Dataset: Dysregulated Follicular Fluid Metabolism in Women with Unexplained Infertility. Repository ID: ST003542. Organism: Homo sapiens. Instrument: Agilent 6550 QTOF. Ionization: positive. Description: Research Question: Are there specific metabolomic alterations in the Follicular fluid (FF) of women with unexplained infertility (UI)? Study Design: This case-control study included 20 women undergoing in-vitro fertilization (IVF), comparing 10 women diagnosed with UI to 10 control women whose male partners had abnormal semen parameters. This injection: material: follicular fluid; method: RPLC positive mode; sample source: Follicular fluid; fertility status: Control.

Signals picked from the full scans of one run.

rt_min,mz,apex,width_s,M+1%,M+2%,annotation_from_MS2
1.03,127.0236,7.5e4,8,-,-,
1.03,185.0650,3.8e4,8,-,-,
1.03,176.0356,2.7e4,17,-,-,
1.10,203.0518,7.0e5,11,6,-,
1.16,135.0023,2.1e5,11,4,-,
1.16,132.9864,1.3e4,13,-,-,
1.22,299.0427,4.3e5,10,8,10,
1.22,395.0811,9.0e4,10,-,-,
1.22,191.0393,7.8e4,21,5,-,
1.22,351.0552,5.7e4,10,-,-,
1.22,409.0963,1.8e4,10,-,-,
1.22,451.1173,1.6e4,10,-,-,
1.22,453.0385,1.5e4,10,-,-,
1.22,409.0131,1.1e4,10,-,-,
1.28,261.0873,6.7e6,13,9,4,C8H18N2O4S [M+Na]+
1.28,283.0687,2.4e6,13,9,4,
1.28,499.1843,8.6e5,9,18,9,
1.28,543.1477,7.0e5,13,-,-,
1.28,521.1660,5.7e5,9,18,9,
1.28,277.0606,5.3e5,13,8,10,
1.28,175.1179,1.4e5,16,7,-,
1.28,601.1051,9.9e4,9,20,38,
1.28,169.0575,2.9e4,13,-,-,
1.28,341.0260,2.8e4,16,10,38,
1.28,515.1539,2.5e4,9,-,-,
1.28,435.1118,1.9e4,16,-,-,
1.28,157.1324,1.5e4,9,-,-,
1.28,178.0577,1.1e4,16,-,-,
1.32,239.1052,2.0e6,12,9,4,
1.32,132.0762,1.7e5,12,5,-,
1.32,374.1447,1.3e5,9,14,-,
1.32,477.2016,9.8e4,9,-,-,C16H37N4O8S2+
1.32,352.1628,9.4e4,9,13,-,
1.32,396.1259,3.2e4,9,-,-,
1.32,162.0495,3.0e4,16,-,-,
1.32,156.0760,2.2e4,20,8,-,
1.32,659.0630,2.1e4,12,23,74,
1.32,110.0705,1.7e4,24,-,-,
1.32,189.1333,1.6e4,12,-,-,
1.32,161.1276,1.1e4,9,-,-,
